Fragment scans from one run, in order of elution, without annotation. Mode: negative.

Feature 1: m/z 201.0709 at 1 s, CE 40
59.0138	100
71.1058	10
99.9259	30
100.9457	11
116.9289	45
201.0716	79

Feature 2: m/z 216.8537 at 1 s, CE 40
59.0139	28
61.9885	6
99.9261	4
116.9286	76
174.9922	10
199.8511	100
201.0717	8
202.0788	21
203.0868	21
216.8538	75

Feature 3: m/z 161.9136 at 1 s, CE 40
115.9208	100
116.9291	3
117.9287	47
118.9261	5
143.9255	11
161.9140	23

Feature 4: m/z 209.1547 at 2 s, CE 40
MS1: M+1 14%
68.9161	6
99.9263	20
104.9337	6
134.8949	16
190.2230	6
201.0711	23
202.0788	100
203.0867	88
209.1549	79

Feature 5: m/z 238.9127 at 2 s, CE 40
59.0139	9
91.0221	9
115.9207	6
116.9287	32
142.9251	8
194.9060	27
202.0788	20
203.0868	17
223.0286	100
238.9135	7

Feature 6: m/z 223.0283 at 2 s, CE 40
61.9883	13
74.9907	35
75.9903	11
93.0010	9
149.0093	17
150.0103	19
201.0718	28
202.0788	100
203.0863	91
207.9972	15

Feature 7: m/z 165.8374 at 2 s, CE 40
66.0098	6
79.9575	15
165.8376	100

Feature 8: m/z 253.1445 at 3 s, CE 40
154.1039	5
201.0714	27
202.0788	100
203.0865	87
209.1542	43

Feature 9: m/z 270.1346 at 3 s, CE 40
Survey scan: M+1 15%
95.0068	6
138.0688	9
139.0770	11
201.0706	28
202.0788	94
202.1502	6
203.0865	100
223.1347	8
228.0941	6
270.1358	23

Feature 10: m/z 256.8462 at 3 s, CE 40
97.9919	2
99.9265	4
116.9287	100
201.0712	21
202.0538	2
202.0788	69
203.0867	72
238.9498	4

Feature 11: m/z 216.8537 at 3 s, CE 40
59.0140	8
61.9884	10
116.9289	29
117.9282	20
125.8932	13
171.8858	15
200.8517	57
201.0718	36
202.0788	100
203.0868	99

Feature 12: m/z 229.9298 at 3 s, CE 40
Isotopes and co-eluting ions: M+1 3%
201.0721	32
202.0547	3
202.0788	89
202.9779	4
203.0871	100

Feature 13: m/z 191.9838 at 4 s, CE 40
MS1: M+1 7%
55.9313	15
59.0139	100
61.9884	37
132.9710	27
145.8646	34

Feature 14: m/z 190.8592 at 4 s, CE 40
61.9884	10
99.9258	5
131.9727	7
144.8665	100
190.8587	4

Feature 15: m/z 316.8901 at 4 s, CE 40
53.9920	4
59.0139	6
116.9286	85
117.9296	5
194.9059	21
201.0720	28
202.0788	100
203.0871	97
229.1609	14
273.1500	6

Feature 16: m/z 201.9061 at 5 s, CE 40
59.0138	8
99.9262	11
109.0051	2
116.9286	100

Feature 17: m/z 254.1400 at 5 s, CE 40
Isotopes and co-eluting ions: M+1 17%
50.0477	3
70.8795	3
167.0722	18
180.0667	39
197.0691	7
201.0714	33
202.0788	100
203.0870	93
214.2457	3
254.1405	23

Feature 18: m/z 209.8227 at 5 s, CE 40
57.0772	4
80.9169	6
84.9908	11
99.9256	23
161.2048	4
201.0720	29
202.0788	100
203.0868	95
209.8228	57

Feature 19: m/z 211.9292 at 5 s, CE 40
59.0138	16
63.9626	11
64.9705	13
167.9277	29
169.9090	19
185.9398	37
187.9196	19
201.0722	23
202.0788	100
203.0868	82

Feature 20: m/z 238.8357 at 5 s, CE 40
74.9908	9
91.0221	10
116.9286	34
142.9249	7
194.9057	26
201.0715	11
202.0788	31
203.0870	32
223.0284	100
238.8351	9

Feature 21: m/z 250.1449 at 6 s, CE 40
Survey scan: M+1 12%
53.9420	3
120.9052	2
156.0284	3
201.0716	34
202.0788	100
203.0870	98
207.8829	5
250.1451	46

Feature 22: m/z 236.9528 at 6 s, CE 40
59.0139	100
60.0174	8
100.9338	3
116.9287	48
133.9679	6
177.9584	5
194.9820	5
201.0714	27
202.0788	69
203.0867	79

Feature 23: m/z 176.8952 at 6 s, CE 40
76.9700	19
94.9809	27
116.9288	100
176.8951	28

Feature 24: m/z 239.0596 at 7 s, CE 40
59.0138	6
74.9908	7
91.0222	9
116.9286	29
142.9247	6
194.9061	21
201.0710	11
202.0788	39
203.0867	39
223.0284	100

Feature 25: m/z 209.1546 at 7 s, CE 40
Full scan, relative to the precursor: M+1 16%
66.0093	2
99.9261	5
134.8951	8
201.0711	29
202.0788	100
203.0866	91
209.1546	38

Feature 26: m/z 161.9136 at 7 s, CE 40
61.9885	2
115.9207	100
116.9288	2
117.9287	48
118.9252	3
143.9250	9
161.9141	19

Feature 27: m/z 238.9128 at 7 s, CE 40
59.0139	7
91.0222	9
115.9206	7
116.9287	34
142.9250	7
194.9060	28
201.0717	15
202.0788	44
203.0870	46
223.0284	100

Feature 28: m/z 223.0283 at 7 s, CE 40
61.9885	5
74.9907	14
75.9901	4
93.0013	7
149.0098	9
150.0094	13
201.0722	29
202.0788	100
203.0870	99
207.9977	9

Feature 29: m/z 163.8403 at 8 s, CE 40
56.9835	5
115.0184	5
117.9195	7
163.8402	100

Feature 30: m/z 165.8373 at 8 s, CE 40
52.1355	5
79.9575	10
115.2727	5
165.8376	100

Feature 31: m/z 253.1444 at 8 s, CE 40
201.0713	28
202.0788	97
203.0867	100
209.1545	17

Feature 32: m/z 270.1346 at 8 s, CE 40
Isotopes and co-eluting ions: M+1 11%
139.0766	5
201.0722	27
202.0788	99
202.1028	4
203.0869	100
270.1353	10

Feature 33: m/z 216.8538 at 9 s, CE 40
59.0139	43
61.9883	5
99.9261	4
116.9286	81
174.9925	12
199.8510	100
201.0713	21
202.0788	54
203.0867	59
216.8538	76

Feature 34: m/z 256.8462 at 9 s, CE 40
68.9296	3
71.0849	2
99.9264	4
101.8890	2
116.9286	90
201.0714	27
202.0788	100
203.0502	4
203.0866	91
238.9506	4

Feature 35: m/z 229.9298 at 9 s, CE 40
103.0842	3
111.1035	3
178.0350	3
201.0719	28
202.0788	100
203.0868	97

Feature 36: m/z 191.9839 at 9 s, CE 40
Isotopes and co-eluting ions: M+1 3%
59.0139	100
61.9885	22
111.9548	20
145.8651	29

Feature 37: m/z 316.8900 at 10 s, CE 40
59.0142	4
116.9286	63
129.8343	3
176.8965	3
194.9055	14
201.0716	30
202.0788	100
202.9799	3
203.0870	93
229.1602	18

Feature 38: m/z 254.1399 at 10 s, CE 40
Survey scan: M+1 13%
90.0232	3
95.8893	3
167.0719	13
180.0670	28
197.0695	5
201.0714	30
202.0788	90
203.0867	100
216.9360	2
254.1399	21

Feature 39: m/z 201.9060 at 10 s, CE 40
59.0140	7
92.1112	3
99.9258	6
116.9287	100

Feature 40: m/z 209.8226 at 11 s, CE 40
53.0059	2
84.9906	7
99.9258	16
146.9810	3
201.0715	29
202.0788	100
203.0863	92
209.8231	31

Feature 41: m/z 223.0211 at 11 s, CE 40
59.0137	21
74.9907	100
93.0013	42
141.0169	9
149.0097	87
180.0309	15
201.0714	26
202.0788	85
203.0869	93
206.9973	39

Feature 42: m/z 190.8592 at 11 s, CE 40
61.9886	7
131.9727	6
133.9870	4
134.9155	4
140.8785	4
144.8664	100
148.9673	4
152.1560	5
162.1767	3
190.8605	5

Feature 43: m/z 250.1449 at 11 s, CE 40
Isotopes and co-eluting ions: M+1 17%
168.1389	3
189.8732	4
201.0717	33
202.0788	97
203.0866	100
250.1453	52

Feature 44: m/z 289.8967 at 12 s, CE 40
201.0714	35
202.0788	94
203.0870	100
227.8971	12
229.8763	7
230.8840	6
245.9072	9
253.7845	3
280.8219	4
289.8954	8

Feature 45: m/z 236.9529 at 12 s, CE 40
59.0140	100
60.0175	7
114.9351	3
116.9288	49
133.9680	3
177.9590	3
194.9823	6
201.0715	17
202.0788	63
203.0871	61

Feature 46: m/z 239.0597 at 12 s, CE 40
59.0138	8
74.9909	7
91.0221	9
116.9288	25
176.8961	5
194.9061	22
201.0718	8
202.0788	33
203.0872	33
223.0287	100

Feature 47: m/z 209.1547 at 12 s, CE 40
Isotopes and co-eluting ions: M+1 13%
92.0645	3
99.9262	11
134.8948	7
201.0710	30
202.0571	3
202.0788	100
202.9787	4
203.0864	99
209.1546	43

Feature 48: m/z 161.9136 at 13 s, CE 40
61.9885	3
115.9207	100
117.9287	48
118.9258	3
143.9252	8
161.9140	20

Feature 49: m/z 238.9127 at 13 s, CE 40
59.0139	6
91.0221	9
115.9208	6
116.9286	29
142.9251	8
194.9060	27
201.0717	11
202.0788	33
203.0867	38
223.0285	100

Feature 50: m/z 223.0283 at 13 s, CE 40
61.9883	11
74.9905	16
93.0012	6
149.0095	7
150.0095	10
201.0715	30
202.0561	6
202.0788	100
203.0866	95
207.9961	6

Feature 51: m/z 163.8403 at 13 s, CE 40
51.7046	5
57.6388	4
61.3826	5
70.4649	5
78.9557	5
89.6486	4
120.4366	6
163.8404	100

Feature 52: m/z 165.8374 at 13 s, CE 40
79.9573	5
80.9170	6
97.1365	4
165.8373	100

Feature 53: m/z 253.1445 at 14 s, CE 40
83.0446	3
201.0716	32
202.0788	100
203.0870	91
209.1549	20

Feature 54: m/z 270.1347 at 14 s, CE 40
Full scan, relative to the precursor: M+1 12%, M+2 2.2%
52.0177	3
113.9749	4
138.0685	5
139.0769	6
201.0713	33
202.0788	95
203.0865	100
207.1043	4
223.1342	4
270.1353	11

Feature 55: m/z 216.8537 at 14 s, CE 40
59.0139	42
61.9885	10
99.9265	4
116.9288	81
174.9925	9
199.8513	100
201.0709	18
202.0788	60
203.0870	56
216.8541	69

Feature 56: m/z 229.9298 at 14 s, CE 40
201.0712	26
202.0788	100
202.1029	5
203.0509	3
203.0870	85

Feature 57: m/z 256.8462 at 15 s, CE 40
92.9286	3
99.9260	6
116.9288	91
201.0719	35
202.0788	100
202.9774	5
203.0870	92
238.9508	5

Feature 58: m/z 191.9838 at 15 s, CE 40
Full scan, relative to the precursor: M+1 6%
59.0138	100
61.9886	20
122.9757	14
126.1670	16
145.8656	20
181.8402	14

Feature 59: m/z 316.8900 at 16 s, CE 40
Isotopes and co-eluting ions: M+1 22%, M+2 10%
98.0406	4
116.9285	69
176.8957	7
190.8751	5
194.0328	4
194.9066	12
201.0719	35
202.0788	100
203.0865	97
229.1602	14

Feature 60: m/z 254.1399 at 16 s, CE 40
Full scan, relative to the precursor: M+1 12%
132.1134	3
164.9511	3
167.0714	14
180.0668	26
197.0695	6
201.0715	38
202.0788	89
203.0868	100
254.1400	17

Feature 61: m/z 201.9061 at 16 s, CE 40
59.0137	6
61.9883	4
99.9260	11
116.9286	100
117.0694	3
128.9691	3
157.8492	3

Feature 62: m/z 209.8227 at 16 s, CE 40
84.9911	7
99.9263	19
201.0716	27
202.0788	100
203.0869	91
209.8233	40

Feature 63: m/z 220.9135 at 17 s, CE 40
57.0650	3
59.0141	9
61.9886	6
98.9071	4
106.8928	3
156.9216	21
178.9842	8
201.0717	30
202.0788	100
203.0871	94

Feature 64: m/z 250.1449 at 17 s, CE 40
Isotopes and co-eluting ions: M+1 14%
51.9591	3
85.9828	3
201.0715	33
202.0788	100
203.0868	100
207.8825	4
250.1449	54

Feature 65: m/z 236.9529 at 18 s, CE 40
59.0139	100
60.0174	8
114.9343	4
116.9286	45
133.9686	6
192.9870	4
194.9820	5
201.0712	21
202.0788	58
203.0869	56

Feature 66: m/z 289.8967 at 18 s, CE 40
201.0712	33
202.0788	95
203.0869	100
227.8968	11
229.8762	8
230.8819	6
245.9072	8
271.8860	4
289.8930	4

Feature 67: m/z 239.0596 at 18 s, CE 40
59.0139	7
74.9909	9
91.0222	8
116.9287	30
142.9252	7
194.9058	23
201.0713	11
202.0788	34
203.0869	35
223.0284	100

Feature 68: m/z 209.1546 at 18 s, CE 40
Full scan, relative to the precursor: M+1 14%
99.9261	7
133.1395	3
134.8953	8
193.2062	3
201.0717	29
202.0788	100
203.0868	95
209.1548	56

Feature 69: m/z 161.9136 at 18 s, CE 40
99.9259	2
115.9208	100
117.9287	52
118.9259	5
143.9249	10
161.9140	20

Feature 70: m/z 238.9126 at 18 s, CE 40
59.0139	5
91.0221	8
93.0014	6
116.9287	28
142.9256	6
194.9062	23
201.0708	10
202.0788	36
203.0867	34
223.0283	100

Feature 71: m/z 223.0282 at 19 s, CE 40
61.9883	6
74.9911	19
75.9906	8
93.0014	12
150.0097	14
201.0711	27
202.0559	7
202.0788	100
203.0871	92
207.9968	8

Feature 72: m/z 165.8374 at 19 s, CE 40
65.9745	4
79.0063	5
79.9575	12
150.0094	6
165.8376	100

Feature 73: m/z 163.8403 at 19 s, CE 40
117.9188	8
147.0450	7
163.8402	100

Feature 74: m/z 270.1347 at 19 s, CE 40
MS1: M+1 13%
95.0510	4
105.9142	4
139.0763	4
159.1292	3
183.0674	4
201.0713	27
202.0788	100
203.0870	96
222.8950	4
270.1341	15

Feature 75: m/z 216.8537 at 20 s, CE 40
59.0139	65
61.9884	18
116.9286	79
170.8877	6
174.9934	19
199.8510	100
201.0723	25
202.0788	74
203.0871	75
216.8542	76

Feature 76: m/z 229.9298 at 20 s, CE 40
53.9403	4
201.0718	26
202.0788	90
203.0872	100

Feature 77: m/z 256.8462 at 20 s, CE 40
116.9284	55
201.0714	20
202.0788	100
203.0866	91

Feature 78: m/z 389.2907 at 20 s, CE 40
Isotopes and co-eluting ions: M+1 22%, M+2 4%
59.0138	10
132.9966	10
151.0277	10
164.0356	100
165.0387	51
201.0713	35
202.0788	99
203.0867	97
228.0654	11
229.0702	9

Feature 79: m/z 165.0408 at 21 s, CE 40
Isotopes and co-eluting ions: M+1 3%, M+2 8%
74.9908	12
91.0220	7
93.0017	5
149.0096	100
165.0406	26

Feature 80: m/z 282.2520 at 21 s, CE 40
201.0715	2
202.0788	5
203.0868	5
282.2521	100

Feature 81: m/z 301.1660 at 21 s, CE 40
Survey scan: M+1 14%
59.0140	7
161.0642	6
201.0719	14
202.0788	52
203.0867	55
217.0723	64
257.2277	10
284.9949	3
285.1349	30
301.1671	100

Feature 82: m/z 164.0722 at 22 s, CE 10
112.8404	28
164.0721	100

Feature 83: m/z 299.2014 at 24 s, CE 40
59.0138	4
150.9888	12
185.0067	12
201.0717	9
202.0788	32
203.0865	31
253.2534	10
266.9640	10
282.9952	28
299.2022	100

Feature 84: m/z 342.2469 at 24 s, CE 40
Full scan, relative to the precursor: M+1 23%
59.0138	10
78.9591	3
106.9035	2
201.0716	30
202.0788	95
203.0869	100
282.2523	4
300.2647	4

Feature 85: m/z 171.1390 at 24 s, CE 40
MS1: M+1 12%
171.1028	1
171.1392	100
171.1779	1
171.1999	1

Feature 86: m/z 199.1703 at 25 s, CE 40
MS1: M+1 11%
199.1227	1
199.1323	1
199.1705	100
199.2190	1
199.2460	1

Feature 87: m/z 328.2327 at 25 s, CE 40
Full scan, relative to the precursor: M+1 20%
59.0141	8
93.9916	3
185.0088	3
201.0718	31
202.0788	100
202.9769	3
203.0501	4
203.0867	97
230.1992	3
284.2476	11

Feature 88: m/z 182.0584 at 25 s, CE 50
52.1425	78
53.0489	67
56.9800	67
65.6258	77
74.3018	81
139.0399	100

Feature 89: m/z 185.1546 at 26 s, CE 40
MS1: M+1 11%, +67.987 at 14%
118.9926	1
185.1547	100

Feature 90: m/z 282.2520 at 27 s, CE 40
63.8954	1
96.9602	1
200.1746	2
201.0717	11
202.0788	38
203.0871	32
282.2523	100

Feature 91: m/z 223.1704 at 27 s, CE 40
59.0138	7
74.9908	85
93.0015	32
149.0097	69
180.0314	10
201.0716	18
202.0788	57
203.0869	56
206.9973	31
223.1705	100

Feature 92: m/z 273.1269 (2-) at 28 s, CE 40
96.9601	100
152.9860	2
201.0719	7
202.0788	24
203.0867	23
273.1272	71
449.2942	14
450.2967	2

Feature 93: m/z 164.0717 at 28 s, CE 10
63.9367	18
164.0710	100

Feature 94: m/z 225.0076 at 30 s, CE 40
74.9908	16
93.0018	6
149.0100	4
150.9895	7
181.1603	6
201.0715	17
202.0788	56
203.0872	50
208.9764	100
225.0081	97

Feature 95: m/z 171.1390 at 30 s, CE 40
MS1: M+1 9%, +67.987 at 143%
168.9601	2
171.1393	100

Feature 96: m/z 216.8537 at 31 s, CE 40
59.0139	53
116.9287	47
132.9820	3
174.9925	17
199.8512	54
199.8730	6
201.0713	33
202.0788	100
203.0869	100
216.8538	41

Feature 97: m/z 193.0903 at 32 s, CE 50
59.0138	15
79.9574	82
146.8638	13
175.9089	13
193.0883	100

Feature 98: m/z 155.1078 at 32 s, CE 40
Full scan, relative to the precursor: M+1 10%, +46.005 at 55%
50.0143	2
155.1077	100

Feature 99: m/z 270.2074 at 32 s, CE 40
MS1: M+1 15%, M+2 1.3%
122.0615	4
138.0685	3
183.0671	6
201.0717	26
202.0788	100
202.9780	3
203.0871	89
209.1915	12
253.1797	15
270.2083	62

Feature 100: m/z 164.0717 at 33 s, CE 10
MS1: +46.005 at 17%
108.0835	14
147.0458	33
164.0703	100

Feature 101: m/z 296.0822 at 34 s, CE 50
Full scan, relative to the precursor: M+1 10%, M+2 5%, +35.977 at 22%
107.0363	4
134.0473	54
201.0716	38
202.0788	93
203.0868	100
212.7985	3
296.0862	4

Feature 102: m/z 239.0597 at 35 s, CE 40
59.0139	11
74.9910	10
91.0220	9
116.9286	29
176.8958	5
194.9058	21
201.0715	21
202.0788	73
203.0870	69
223.0284	100

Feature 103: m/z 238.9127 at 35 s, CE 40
59.0140	9
74.9908	8
91.0221	9
116.9286	28
142.9250	8
194.9055	23
201.0714	24
202.0788	65
203.0869	75
223.0284	100

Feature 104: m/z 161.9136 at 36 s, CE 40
66.0099	3
115.9208	100
117.9287	42
118.9257	3
143.9258	8
161.9140	20

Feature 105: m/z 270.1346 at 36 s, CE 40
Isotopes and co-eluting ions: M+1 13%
139.0769	4
183.0666	3
201.0714	30
202.0788	99
203.0870	100
207.1021	2
219.0811	2
270.1351	3

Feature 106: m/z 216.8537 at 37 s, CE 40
59.0138	92
61.9882	6
116.9285	78
174.9926	25
199.8510	93
201.0712	30
202.0559	6
202.0788	100
203.0867	92
216.8538	66

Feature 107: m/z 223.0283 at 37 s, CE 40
51.9672	3
74.9910	16
75.9904	7
93.0014	11
149.0091	8
150.0096	9
201.0713	31
202.0788	96
203.0872	100
207.9955	6

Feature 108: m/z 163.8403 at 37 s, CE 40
117.9187	9
163.8405	100

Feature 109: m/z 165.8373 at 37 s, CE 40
79.9575	10
165.8375	100

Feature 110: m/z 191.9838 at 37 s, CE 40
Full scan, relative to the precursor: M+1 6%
56.0740	6
59.0138	48
61.9883	8
71.9917	9
73.9824	5
74.0070	100
132.9713	8
145.8651	8

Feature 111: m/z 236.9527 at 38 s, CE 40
59.0139	100
60.0174	7
99.9260	6
116.9286	91
133.9682	5
162.9165	5
177.9586	6
201.0715	15
202.0788	57
203.0867	60

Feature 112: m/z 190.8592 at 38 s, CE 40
61.9888	6
131.9735	9
144.8663	100
147.0817	3

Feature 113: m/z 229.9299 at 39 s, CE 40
124.9651	3
196.9797	3
201.0718	35
202.0788	100
203.0868	87

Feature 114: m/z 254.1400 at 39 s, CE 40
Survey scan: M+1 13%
89.0634	4
154.0639	4
167.0715	16
180.0668	28
197.0712	5
201.0717	32
202.0788	100
203.0872	100
203.8390	4
254.1409	19

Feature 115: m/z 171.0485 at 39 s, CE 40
59.0141	100
66.0098	87
80.9378	31
93.0713	65
99.0815	34
111.0819	63
127.0592	63
127.1131	99
153.0928	96
171.0463	36

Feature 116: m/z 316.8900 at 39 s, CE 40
59.0140	5
116.9286	55
165.9336	3
176.8964	5
194.9062	15
201.0713	31
202.0788	100
203.0865	92
229.1593	15
273.1490	4

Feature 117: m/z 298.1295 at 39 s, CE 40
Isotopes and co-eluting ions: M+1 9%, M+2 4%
61.9885	4
151.0781	3
201.0717	34
202.0788	100
203.0871	100
254.1380	4
298.1316	10

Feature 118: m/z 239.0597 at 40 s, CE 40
59.0138	8
91.0220	10
93.0010	5
116.9285	28
142.9246	7
194.9058	22
201.0717	10
202.0788	34
203.0868	31
223.0284	100

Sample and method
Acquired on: Thermo Orbitrap Exploris 120
Sample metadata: run type: pooled QC; chromatography: HILIC; Atlantis Premier BEH Z-HILIC Column (2.1 × 100 mm, 1.7 μm); material: Colon
Data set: Metabolic Flux Analysis of Glycolysis and the Pentose Phosphate Pathway Using U-¹³C-Glucose Stable Isotope Tracing in WT type and TIGAR-knockout HIEC-6 cells
